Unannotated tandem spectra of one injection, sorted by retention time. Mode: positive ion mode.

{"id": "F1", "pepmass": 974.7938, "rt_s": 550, "mz_values": [661.511,662.512,663.514,263.161,463.344,464.358,590.399,660.448,483.327,336.253,462.368,658.463,366.208,664.497], "intensity_values": [9999,4724,2455,1097,666,651,626,594,585,577,577,569,553,553]}

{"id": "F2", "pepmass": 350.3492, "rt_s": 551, "mz_values": [348.286,245.231,50.035,198.185,156.143,210.202,170.160,280.275,306.319,266.238,148.158,317.318,127.904,226.213], "intensity_values": [9999,3783,2522,2479,2347,2304,2217,2217,2217,2174,2130,2044,2000,2000]}

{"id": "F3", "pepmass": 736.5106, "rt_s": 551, "mz_values": [336.250,420.308,734.493,426.300,182.082,732.533,407.240,318.229,734.573,473.328,646.564,301.198,261.090,386.216], "intensity_values": [9999,4553,2971,2583,2193,2110,2055,1944,1861,1833,1778,1722,1583,1527]}

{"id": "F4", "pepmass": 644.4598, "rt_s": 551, "mz_values": [336.249,318.237,641.289,366.215,642.435,337.255,277.205,296.253,641.410,332.291,182.074,328.249,297.251,585.246], "intensity_values": [9999,2522,2259,1909,1808,1632,1501,1356,1297,1152,1122,1122,1050,1020]}

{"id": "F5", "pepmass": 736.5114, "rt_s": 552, "mz_values": [336.251,734.477,420.308,296.258,182.079,734.518,318.249,337.252,427.307,369.245,513.326,367.228,221.146,362.181], "intensity_values": [9999,7431,6666,5830,5191,5191,4743,4484,4228,3972,3972,3910,3716,3524]}

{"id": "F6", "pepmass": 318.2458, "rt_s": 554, "mz_values": [316.227,239.164,181.018,312.850,107.118,213.168,305.992,249.180,106.115,118.900], "intensity_values": [9999,7692,5716,5716,4615,4506,4506,4177,4065,3955]}

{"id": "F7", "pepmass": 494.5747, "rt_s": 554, "mz_values": [172.110,491.339,492.319,350.147,492.363,135.048,318.240,395.360,299.751,391.267,291.225,324.198,204.104,339.200], "intensity_values": [9999,9761,8716,8134,7790,6977,6858,6858,6507,6507,6044,6044,5929,5929]}

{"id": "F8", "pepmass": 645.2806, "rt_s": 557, "mz_values": [334.307,336.250,335.310,332.292,337.252,312.326,366.204,336.310,182.080,333.295,338.259,586.250,263.160,335.243], "intensity_values": [9999,9325,2118,1632,918,486,316,281,201,191,186,182,174,158]}

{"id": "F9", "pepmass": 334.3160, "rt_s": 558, "mz_values": [319.300,332.287,301.288,254.247,320.301,135.115,221.149,119.087,222.231,235.208,226.210,72.883,98.007,313.962], "intensity_values": [9999,8131,4666,2993,2918,2420,2369,2220,2171,1971,1896,1621,1546,1497]}

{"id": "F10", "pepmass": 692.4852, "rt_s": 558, "mz_values": [689.500,447.322,690.494,336.253,448.319,318.240,525.310,309.285,377.248,357.231,296.258,380.281,384.312,519.342], "intensity_values": [9999,7366,5898,4065,3932,3765,2998,2965,2965,2867,2833,2667,2600,2600]}

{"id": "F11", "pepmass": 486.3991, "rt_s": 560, "mz_values": [469.353,319.256,410.283,280.324,339.763,135.122,437.238,443.302,145.099,336.265,354.157,483.448,214.220,129.072], "intensity_values": [9999,6262,6166,5138,4951,4858,4765,4765,4671,4578,4578,4578,4484,4297]}

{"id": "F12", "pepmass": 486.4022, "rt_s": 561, "mz_values": [318.237,319.242,484.323,411.276,161.138,263.123,135.106,193.105,475.321,336.293,336.670,381.241,209.139,451.088], "intensity_values": [9999,6806,6031,5777,5517,5000,4740,4655,4567,4395,4395,4310,4222,4222]}

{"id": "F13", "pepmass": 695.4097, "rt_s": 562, "mz_values": [692.476,693.474,336.250,274.150,296.257,177.089,318.233,192.158,692.391,630.363,237.137,691.396,272.211,607.347], "intensity_values": [9999,9138,8377,5135,4486,4109,3837,3675,3675,3569,3513,3460,3351,3351]}

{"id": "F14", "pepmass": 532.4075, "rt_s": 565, "mz_values": [459.310,530.379,340.140,421.123,319.249,460.305,318.234,76.043,464.379,247.173,200.047,296.260,303.133,119.091], "intensity_values": [9999,8199,7800,7297,6799,6000,5601,5498,5498,5399,5098,5000,5000,4800]}

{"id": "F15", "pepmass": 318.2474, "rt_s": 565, "mz_values": [183.113,275.233,239.172,303.278,97.103,239.012,184.894,199.066,139.967,232.082,285.194,283.687,275.177,247.132], "intensity_values": [9999,9834,9504,8850,8361,7701,7536,7212,7047,6882,6558,6228,6063,5736]}

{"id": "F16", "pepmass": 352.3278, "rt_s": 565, "mz_values": [142.086,231.221,350.344,239.162,95.037,330.709,200.864,185.176,235.166,143.107,122.103,257.264,54.003,255.270], "intensity_values": [9999,5519,5119,4719,4638,4638,4477,4319,4158,4080,4000,4000,3758,3680]}

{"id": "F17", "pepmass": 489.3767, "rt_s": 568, "mz_values": [318.243,474.388,486.348,317.223,294.213,296.257,195.093,233.145,451.320,487.386,219.128,393.332,474.356,123.101], "intensity_values": [9999,9460,8780,8376,7971,7836,7701,7701,7701,7701,7297,7297,7162,7027]}

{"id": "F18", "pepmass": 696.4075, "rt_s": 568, "mz_values": [491.299,336.250,492.304,692.474,694.496,693.486,337.254,523.288,360.323,403.246,172.081,183.094,355.283,524.280], "intensity_values": [9999,4717,3717,2716,2207,2132,1603,1490,1396,1283,1264,1264,1245,1226]}

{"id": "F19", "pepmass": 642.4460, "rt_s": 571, "mz_values": [366.223,168.064,296.259,182.081,336.253,518.350,598.399,367.224,446.294,262.195,558.367,639.497,639.284,603.494], "intensity_values": [9999,5241,3616,3252,3057,2791,2791,2572,2475,2451,2354,2281,2207,2184]}

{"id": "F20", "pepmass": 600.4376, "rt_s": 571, "mz_values": [600.429,530.423,402.254,598.401,598.439,318.238,403.255,308.264,221.152,597.392,382.309,182.076,249.227,253.195], "intensity_values": [9999,8383,7514,7284,5893,5722,5493,5317,4912,4509,3989,3757,3698,3584]}

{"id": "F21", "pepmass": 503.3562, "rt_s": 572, "mz_values": [233.193,500.373,342.279,500.330,318.243,501.339,124.006,236.073,124.037,182.077,430.437,224.859,146.120,184.086], "intensity_values": [9999,9314,9081,6896,6668,6551,6094,6094,5978,5978,5750,5633,5517,5517]}

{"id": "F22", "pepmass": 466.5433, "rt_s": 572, "mz_values": [464.366,294.237,423.319,318.243,464.427,424.323,394.295,441.333,464.279,392.318,324.262,156.145,416.285,214.253], "intensity_values": [9999,4628,4222,3384,3198,3136,3043,2299,2019,1987,1925,1833,1833,1801]}

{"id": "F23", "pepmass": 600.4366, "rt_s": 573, "mz_values": [402.261,600.430,530.416,598.395,336.262,182.077,531.409,403.259,239.160,598.305,318.243,200.169,582.420,304.274], "intensity_values": [9999,9237,8305,8090,6567,5678,4958,4914,3982,3686,3178,3051,2925,2754]}

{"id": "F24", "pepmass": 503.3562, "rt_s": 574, "mz_values": [342.282,501.337,500.354,226.953,344.273,318.247,336.259,343.290,304.163,497.842,190.128,185.133,360.251,85.108], "intensity_values": [9999,2472,1679,1372,1317,1264,1191,1191,1120,1120,1083,1047,1029,1011]}

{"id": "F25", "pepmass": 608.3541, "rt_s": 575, "mz_values": [403.242,605.418,404.248,296.258,605.265,606.421,336.242,435.217,299.199,223.078,606.278,410.245,445.326,340.185], "intensity_values": [9999,5098,5082,4104,2533,2401,1655,1456,1440,1126,1109,1026,1026,993]}

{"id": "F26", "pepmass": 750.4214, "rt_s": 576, "mz_values": [709.378,710.383,711.379,712.379,693.348,336.247,434.392,318.234,694.356,442.113,713.380,434.330,682.436,711.160], "intensity_values": [9999,5903,5317,2071,1625,931,663,637,605,548,510,478,478,414]}

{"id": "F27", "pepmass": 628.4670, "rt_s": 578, "mz_values": [318.239,336.251,582.407,542.375,502.349,543.397,541.406,610.445,626.350,583.433,598.397,319.238,500.371,296.271], "intensity_values": [9999,5112,4089,3051,3034,1932,1470,1470,1470,1438,1373,1310,1294,1230]}

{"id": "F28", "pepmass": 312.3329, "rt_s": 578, "mz_values": [256.267,116.106,245.240,310.304,130.164,257.278,291.034,231.161,200.103,151.074,130.116,200.204,310.276,113.957], "intensity_values": [9999,3573,2851,2408,2328,2328,2328,2208,1967,1928,1887,1887,1847,1767]}

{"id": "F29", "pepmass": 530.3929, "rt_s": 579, "mz_values": [165.132,514.423,339.133,445.287,528.378,296.254,163.152,528.414,219.096,170.118,313.293,218.921,413.338,242.148], "intensity_values": [9999,7997,7891,7785,7785,7679,6946,6420,6103,5997,5997,5684,5684,5578]}

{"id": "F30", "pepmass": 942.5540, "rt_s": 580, "mz_values": [629.270,630.274,631.269,336.250,318.239,337.249,506.379,507.375,651.256,465.372,194.082,632.283,297.262,498.916], "intensity_values": [9999,3838,1175,679,467,453,310,232,229,209,194,183,177,162]}

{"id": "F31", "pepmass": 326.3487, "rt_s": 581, "mz_values": [256.264,324.285,285.277,257.261,142.085,211.132,224.152,123.112,130.126,250.148,172.173,152.983,187.163,314.241], "intensity_values": [9999,4222,3353,2851,1926,1742,1636,1504,1478,1478,1452,1399,1399,1399]}

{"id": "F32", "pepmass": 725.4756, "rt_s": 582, "mz_values": [336.247,296.256,722.471,337.250,661.496,409.239,721.510,685.418,413.264,185.103,491.306,104.109,136.042,175.135], "intensity_values": [9999,3706,2682,2413,2147,1512,1487,1439,1415,1341,1341,1317,1269,1269]}

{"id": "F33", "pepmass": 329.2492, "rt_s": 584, "mz_values": [327.354,286.281,317.705,285.277,268.268,109.098,266.206,124.117,134.953,135.117,207.066,170.996,180.181,327.309], "intensity_values": [9999,5739,4498,4265,4185,3722,3643,3566,3566,3566,3566,3489,3489,3489]}

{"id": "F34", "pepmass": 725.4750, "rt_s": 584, "mz_values": [336.253,661.507,721.491,722.447,318.241,337.253,723.464,216.142,296.258,723.399,723.510,463.347,659.298,721.447], "intensity_values": [9999,2412,2268,2226,2082,1774,1732,1546,1546,1484,1484,1443,1340,1278]}

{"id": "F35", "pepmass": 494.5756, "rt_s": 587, "mz_values": [270.314,136.074,491.370,451.786,150.055,355.353,275.114,158.968,116.106,274.322,296.247,492.416,333.228,171.108], "intensity_values": [9999,9213,8539,7753,7307,6633,6515,6293,6181,6181,6070,5955,5844,5507]}

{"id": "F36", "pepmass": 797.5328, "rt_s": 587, "mz_values": [504.410,506.372,794.569,488.378,482.357,336.252,724.313,358.157,505.218,795.495,296.251,708.164,138.087,360.186], "intensity_values": [9999,9999,8913,8370,7717,7284,6522,6412,6302,6302,5979,5979,5869,5759]}

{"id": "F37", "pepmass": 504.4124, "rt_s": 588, "mz_values": [318.237,290.212,418.328,502.339,502.515,320.246,332.217,172.119,419.329,296.262,501.099,191.182,442.358,206.005], "intensity_values": [9999,9358,8893,6564,3472,3177,3007,2881,2881,2796,2710,2668,2584,2372]}

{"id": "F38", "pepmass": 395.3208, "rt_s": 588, "mz_values": [329.247,356.209,393.346,227.193,379.344,355.744,175.146,138.849,158.953,235.197,384.114,158.064,296.263,98.981], "intensity_values": [9999,7882,7058,5881,5765,5527,5411,5292,5292,5292,5292,5174,5174,5058]}

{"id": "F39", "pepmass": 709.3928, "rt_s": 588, "mz_values": [493.312,336.248,519.331,520.330,494.323,268.154,450.202,644.450,269.165,705.568,318.233,649.512,337.254,395.311], "intensity_values": [9999,7015,6107,3809,2912,2193,1859,1562,1527,1509,1492,1421,1369,1351]}

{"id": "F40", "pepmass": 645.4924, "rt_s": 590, "mz_values": [336.252,645.483,290.174,643.471,643.509,276.158,304.184,332.219,642.464,297.268,446.293,447.322,296.256,288.194], "intensity_values": [9999,2457,2197,2044,1838,1793,1749,1605,1139,1058,959,915,906,816]}

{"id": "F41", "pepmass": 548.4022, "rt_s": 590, "mz_values": [318.241,336.254,546.449,545.324,546.326,319.258,437.341,530.363,545.394,235.137,154.098,221.109,462.348,539.387], "intensity_values": [9999,4074,3788,2819,2620,2450,2193,1880,1852,1794,1766,1709,1595,1595]}

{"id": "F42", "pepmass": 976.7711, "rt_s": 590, "mz_values": [663.491,350.231,661.511,664.496,662.519,318.238,336.254,351.235,629.276,392.240,263.160,506.381,660.461,643.457], "intensity_values": [9999,5829,5742,4284,3112,3039,2827,1880,1805,1731,1494,1482,1257,1183]}

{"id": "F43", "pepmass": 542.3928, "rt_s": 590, "mz_values": [318.242,540.391,221.121,165.127,180.100,344.218,467.348,271.128,345.233,182.081,158.963,309.225,407.140,522.352], "intensity_values": [9999,8918,6011,5809,5335,5335,4930,4459,4390,4323,4052,3783,3647,3647]}

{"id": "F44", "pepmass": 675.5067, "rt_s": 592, "mz_values": [336.253,558.416,263.162,192.065,404.236,265.154,287.163,360.247,337.249,318.241,459.321,477.337,366.231,463.315], "intensity_values": [9999,7123,6874,5873,5776,5576,4799,4199,3425,3300,3274,3225,2900,2900]}

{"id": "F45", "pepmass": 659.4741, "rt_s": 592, "mz_values": [318.240,263.162,514.388,350.232,348.251,336.253,544.431,605.493,657.479,515.388,441.299,390.266,447.326,640.501], "intensity_values": [9999,9602,8983,6860,5645,5267,4950,3598,3479,3160,2843,2664,2544,2525]}

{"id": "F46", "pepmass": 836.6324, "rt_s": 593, "mz_values": [523.357,524.357,450.269,522.594,325.196,525.362,527.370,496.208,296.259,523.599,526.351,451.264,226.944,834.529], "intensity_values": [9999,3874,3632,3391,2707,2561,2346,1756,1059,1059,1032,992,951,804]}

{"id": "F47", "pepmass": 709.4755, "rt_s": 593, "mz_values": [519.328,296.257,268.152,591.253,430.200,493.316,707.456,236.134,546.373,559.234,412.133,706.536,413.262,457.329], "intensity_values": [9999,9254,8261,8097,7934,7934,7516,7104,5947,5865,5784,5784,5535,5369]}

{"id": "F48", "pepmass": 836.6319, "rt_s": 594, "mz_values": [523.353,524.354,450.260,522.590,451.269,325.190,523.596,336.249,525.356,296.254,318.258,521.446,226.945,277.201], "intensity_values": [9999,3889,2668,1465,1406,1329,1222,1086,1057,1037,873,727,708,630]}

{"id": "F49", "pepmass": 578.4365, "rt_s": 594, "mz_values": [296.259,578.429,278.250,575.426,143.092,506.342,318.237,461.341,192.139,505.333,184.891,297.263,487.330,232.118], "intensity_values": [9999,4118,1651,1597,1543,1506,1416,1416,1361,1289,1143,1125,1089,1070]}

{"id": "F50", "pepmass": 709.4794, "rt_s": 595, "mz_values": [336.248,537.288,493.318,520.333,645.516,318.237,538.294,706.360,537.353,494.311,296.254,268.155,705.419,546.371], "intensity_values": [9999,7765,6314,6079,5370,4822,4707,4550,3176,3097,2902,2745,2745,2706]}

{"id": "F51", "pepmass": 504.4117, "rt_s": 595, "mz_values": [290.207,318.235,486.397,502.370,502.421,418.327,263.163,502.326,209.190,172.114,368.380,291.207,165.086,259.084], "intensity_values": [9999,7995,7842,6663,6356,4919,4819,4613,4102,3897,3331,3076,2973,2922]}

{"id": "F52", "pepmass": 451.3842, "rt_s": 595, "mz_values": [413.263,449.335,449.301,138.085,212.064,191.110,337.249,361.703,367.228,182.077,183.112,191.989,448.329,221.180], "intensity_values": [9999,6391,5245,4343,4343,4262,4262,4097,4097,3851,3851,3770,3770,3605]}

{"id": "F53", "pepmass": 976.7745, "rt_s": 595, "mz_values": [663.493,350.228,661.514,664.491,336.248,263.160,665.496,662.511,645.481,351.228,337.253,666.507,318.237,447.325], "intensity_values": [9999,4650,4419,4077,3442,3225,1736,1636,1566,992,953,930,876,698]}

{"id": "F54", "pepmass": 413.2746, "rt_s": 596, "mz_values": [411.479,411.345,336.254,410.482,410.468,381.309,158.114,259.238,365.161,273.043,109.107,155.039,336.180,229.168], "intensity_values": [9999,7952,5736,4488,3976,3067,2953,2840,2840,2783,2726,2726,2726,2612]}

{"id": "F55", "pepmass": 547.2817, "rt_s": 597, "mz_values": [516.250,504.251,476.225,519.277,461.201,473.200,475.216,487.230,474.204,488.235,318.241,517.256,491.246,477.220], "intensity_values": [9999,5867,5535,5177,5108,4062,3860,3837,3794,3281,3213,3124,3013,2790]}

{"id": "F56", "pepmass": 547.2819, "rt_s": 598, "mz_values": [473.197,476.230,504.253,487.247,519.277,516.252,517.257,475.215,505.256,532.250,515.243,488.255,461.196,491.251], "intensity_values": [9999,8665,7150,6992,5830,4795,4523,4189,3853,3376,3361,3265,3250,3107]}

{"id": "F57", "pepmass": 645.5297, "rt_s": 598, "mz_values": [645.521,336.252,572.429,320.258,643.482,348.251,546.453,528.434,332.257,643.463,573.435,290.183,247.167,263.160], "intensity_values": [9999,3244,743,732,630,551,546,529,413,370,352,350,347,337]}

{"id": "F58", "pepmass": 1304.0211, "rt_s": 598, "mz_values": [663.492,350.232,664.500,336.251,665.500,661.504,645.511,351.233,679.497,547.272,1304.002,607.292,263.161,255.217], "intensity_values": [9999,4604,3696,1669,1352,1225,1197,979,732,711,704,584,577,556]}

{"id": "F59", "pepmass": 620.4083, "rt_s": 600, "mz_values": [405.262,431.280,406.266,432.281,216.142,603.504,605.494,618.437,530.414,433.285,617.453,296.261,328.245,560.392], "intensity_values": [9999,4642,2056,1341,761,671,537,405,398,353,346,331,273,271]}

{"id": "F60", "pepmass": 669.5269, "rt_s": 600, "mz_values": [666.385,666.439,667.390,493.260,449.288,665.440,450.290,336.248,494.262,542.419,666.516,348.251,543.429,495.269], "intensity_values": [9999,8988,8051,3191,2546,2180,1813,1490,1476,1452,1349,839,809,757]}

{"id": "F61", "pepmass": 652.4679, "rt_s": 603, "mz_values": [336.253,318.240,454.292,160.070,358.231,455.295,182.078,311.160,338.345,138.087,337.252,357.204,359.240,465.229], "intensity_values": [9999,5873,5776,4348,3503,3171,2646,2451,2132,2023,1994,1938,1551,1537]}

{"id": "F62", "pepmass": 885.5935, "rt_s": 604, "mz_values": [495.299,413.265,496.301,494.568,414.267,301.148,495.569,497.307,594.297,296.263,592.248,533.250,494.353,318.244], "intensity_values": [9999,4755,3567,2641,2099,1140,1046,724,671,617,597,489,476,469]}

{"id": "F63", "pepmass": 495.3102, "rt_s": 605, "mz_values": [492.404,158.961,188.017,235.170,493.418,109.106,173.046,206.182,454.197,270.322,476.387,168.061,182.094,271.313], "intensity_values": [9999,5866,4080,3353,3240,3129,3129,3129,3074,3017,2962,2906,2906,2906]}

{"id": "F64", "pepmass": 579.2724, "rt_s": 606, "mz_values": [576.370,503.244,577.371,361.236,504.246,535.268,387.249,536.270,362.236,505.259,551.261,421.239,216.143,420.232], "intensity_values": [9999,5171,4879,4587,2159,1748,1497,1472,1358,1061,1052,885,822,822]}

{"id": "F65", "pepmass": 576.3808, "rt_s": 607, "mz_values": [361.234,503.245,387.251,535.268,362.238,504.243,488.219,536.269,296.261,507.275,551.273,216.139,492.226,508.280], "intensity_values": [9999,7078,6020,5295,2101,1417,1385,1264,1183,1183,1183,1135,1030,950]}

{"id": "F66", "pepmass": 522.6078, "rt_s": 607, "mz_values": [520.398,304.226,432.344,305.229,270.317,433.363,520.577,322.239,433.337,271.317,268.301,239.157,450.275,153.057], "intensity_values": [9999,3663,1692,1316,839,825,709,627,525,511,491,484,430,389]}

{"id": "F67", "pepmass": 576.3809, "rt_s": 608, "mz_values": [361.234,503.244,387.251,362.242,535.274,182.079,388.254,536.270,551.269,216.140,452.203,507.267,504.243,573.402], "intensity_values": [9999,5300,2875,2781,2770,1963,1815,1050,1018,997,955,945,913,913]}

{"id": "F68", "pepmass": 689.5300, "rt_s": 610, "mz_values": [687.494,318.240,296.258,264.168,319.246,336.252,374.234,263.159,686.470,392.235,291.190,145.097,297.260,348.256], "intensity_values": [9999,8960,2691,1873,1754,1606,1576,1487,1457,1382,1352,1308,1264,1264]}

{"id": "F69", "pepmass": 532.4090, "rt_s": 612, "mz_values": [319.247,318.238,316.224,530.386,336.255,317.225,367.332,270.961,419.292,296.258,349.242,207.152,462.351,501.418], "intensity_values": [9999,8775,8544,5699,5349,4185,3547,3314,3314,3255,3140,2907,2907,2907]}

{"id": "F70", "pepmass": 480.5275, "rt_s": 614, "mz_values": [256.263,413.263,308.297,312.252,189.200,465.536,228.228,297.261,166.082,378.867,229.234,257.261,116.053,187.090], "intensity_values": [9999,7671,3522,3159,2900,2643,2591,2539,2487,2436,2384,2384,2332,2332]}

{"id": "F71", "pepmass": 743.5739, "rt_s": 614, "mz_values": [743.564,336.251,655.416,318.240,559.373,359.216,503.299,350.272,375.212,741.552,430.292,290.122,656.425,741.486], "intensity_values": [9999,6987,4851,4091,2851,2827,2413,2207,2184,2184,1931,1861,1861,1816]}

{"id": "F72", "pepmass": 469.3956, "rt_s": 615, "mz_values": [466.531,467.538,336.252,429.306,467.383,464.325,264.183,233.990,390.361,172.113,190.830,360.321,94.076,313.015], "intensity_values": [9999,7185,4135,2100,2033,1829,1796,1626,1558,1525,1525,1525,1491,1491]}

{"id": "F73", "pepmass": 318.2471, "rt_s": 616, "mz_values": [192.834,68.953,123.121,252.875,256.069,270.258,283.202,303.298,239.167,167.038], "intensity_values": [9999,8870,8117,7548,7548,7548,7360,7168,6791,6603]}

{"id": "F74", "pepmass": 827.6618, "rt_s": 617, "mz_values": [514.387,515.387,318.240,516.360,336.252,296.258,516.410,337.266,413.266,485.366,176.847,757.527,512.381,794.563], "intensity_values": [9999,3808,1891,1691,1465,1411,1372,1345,1065,1025,972,932,826,799]}

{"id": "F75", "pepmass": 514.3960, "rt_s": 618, "mz_values": [514.388,239.142,318.239,172.118,165.067,512.799,482.361,512.369,413.268,226.956,378.903,431.364,241.778,415.327], "intensity_values": [9999,1675,1470,803,752,658,632,607,590,581,555,538,530,521]}

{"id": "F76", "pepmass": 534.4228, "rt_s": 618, "mz_values": [534.416,532.398,446.359,318.241,336.248,316.223,143.088,447.363,367.334,461.335,296.260,142.090,182.077,320.828], "intensity_values": [9999,6371,3669,3310,1439,1385,920,887,855,855,801,746,704,704]}

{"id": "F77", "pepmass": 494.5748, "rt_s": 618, "mz_values": [419.313,391.318,97.106,492.550,107.087,270.278,420.319,203.117,237.143,477.387,226.948,270.326,286.804,145.095], "intensity_values": [9999,9477,9053,9053,8422,7057,6529,6210,6107,5894,5791,5791,5685,5579]}

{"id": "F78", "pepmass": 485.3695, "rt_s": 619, "mz_values": [482.522,256.273,172.113,210.107,200.202,423.326,334.240,183.118,465.408,346.218,453.350,147.118,155.061,273.171], "intensity_values": [9999,7374,5574,5327,4836,4589,4261,4014,4014,3851,3687,3523,3523,3523]}

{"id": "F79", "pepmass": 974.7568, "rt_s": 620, "mz_values": [661.476,663.489,350.230,662.478,336.251,366.225,263.162,664.492,318.240,665.503,367.229,663.406,588.387,351.232], "intensity_values": [9999,5507,4909,4350,2815,2732,2319,1778,1095,808,639,470,443,412]}

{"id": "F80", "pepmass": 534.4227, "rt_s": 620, "mz_values": [534.416,532.397,318.246,444.353,319.250,316.227,478.344,138.090,336.243,446.358,495.297,531.385,280.186,334.240], "intensity_values": [9999,6205,4560,3945,2585,2395,1705,1590,1551,1379,1360,1341,1265,1188]}

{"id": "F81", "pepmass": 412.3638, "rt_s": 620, "mz_values": [301.136,410.473,189.015,401.725,107.089,188.023,319.944,336.248,393.143,309.302,261.821,358.215,395.368,135.125], "intensity_values": [9999,4782,4533,3726,3477,3166,3104,3042,3042,2979,2920,2920,2856,2794]}

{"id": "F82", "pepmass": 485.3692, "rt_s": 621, "mz_values": [482.524,415.271,483.570,156.136,409.279,420.059,360.267,467.063,208.067,231.128,257.267,322.745,158.866,409.887], "intensity_values": [9999,6874,6041,5627,5520,5106,4897,4897,4790,4790,4790,4790,4688,4585]}

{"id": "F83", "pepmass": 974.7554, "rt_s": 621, "mz_values": [663.490,661.476,350.231,662.481,336.252,366.226,664.495,263.162,318.241,351.232,665.491,971.580,465.327,264.168], "intensity_values": [9999,9438,5761,4975,3210,3161,2761,2534,1826,1138,984,947,732,689]}

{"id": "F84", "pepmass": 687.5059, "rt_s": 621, "mz_values": [318.242,296.256,685.438,263.158,376.241,374.230,319.244,395.171,394.253,390.386,684.494,335.211,542.416,417.226], "intensity_values": [9999,6900,5943,3752,2796,2720,2594,2594,2468,2191,2115,1939,1939,1915]}

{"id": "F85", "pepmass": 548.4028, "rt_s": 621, "mz_values": [318.243,336.250,546.433,233.150,172.114,337.262,296.261,246.163,263.085,413.272,487.249,383.230,431.397,545.455], "intensity_values": [9999,8643,4038,2439,2221,2114,1924,1789,1789,1789,1652,1517,1517,1490]}

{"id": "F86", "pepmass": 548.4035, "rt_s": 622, "mz_values": [318.241,336.254,546.391,334.235,546.438,233.156,317.205,319.248,182.081,239.171,281.010,545.582,336.713,517.252], "intensity_values": [9999,6127,4632,3393,2911,2025,1925,1671,1595,1519,1519,1494,1469,1469]}

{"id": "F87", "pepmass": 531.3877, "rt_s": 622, "mz_values": [318.243,446.362,319.247,239.165,336.252,529.394,447.360,148.037,257.145,296.259,370.313,124.038,444.375,219.091], "intensity_values": [9999,8988,2736,2431,2026,1723,1655,1605,1402,1368,1267,1182,1114,1098]}

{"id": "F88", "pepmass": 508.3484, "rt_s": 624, "mz_values": [506.386,410.326,470.382,505.413,508.356,411.326,418.304,245.120,211.160,277.219,506.423,201.170,434.266,400.096], "intensity_values": [9999,8521,4752,4691,4569,3828,3704,3519,3456,3395,3332,3271,3271,3210]}

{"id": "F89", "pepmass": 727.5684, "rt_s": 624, "mz_values": [336.253,727.558,337.260,318.242,413.266,659.526,372.197,725.501,412.361,685.439,686.433,414.274,514.382,663.487], "intensity_values": [9999,2939,2578,1583,1450,846,831,752,713,666,651,627,603,556]}

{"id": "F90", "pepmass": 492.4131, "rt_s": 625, "mz_values": [419.318,391.330,490.280,420.322,333.226,346.268,451.348,490.392,165.094,470.368,270.326,392.322,418.246,193.161], "intensity_values": [9999,6172,4534,3956,2476,2379,2379,2218,2058,1929,1896,1896,1864,1736]}

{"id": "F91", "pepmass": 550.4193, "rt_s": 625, "mz_values": [336.253,548.403,509.309,132.869,318.237,547.412,548.274,547.269,296.264,508.340,510.318,334.230,297.261,413.256], "intensity_values": [9999,7487,3306,2769,2769,2589,2589,2153,1922,1922,1769,1692,1640,1640]}

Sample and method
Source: Cyanobacteria
MS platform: maXis
Study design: A collection of cyanobacterial samples (plate 31) analysed by LC-MS/MS on a maXis instrument for GNPS molecular networking. Runs are fractions or extracts of different cyanobacterial strains, with no designed comparison between conditions.
Method: maXis instrument
Dataset: Cyanobacterial collection Plate31
Keywords: cyanobacteria
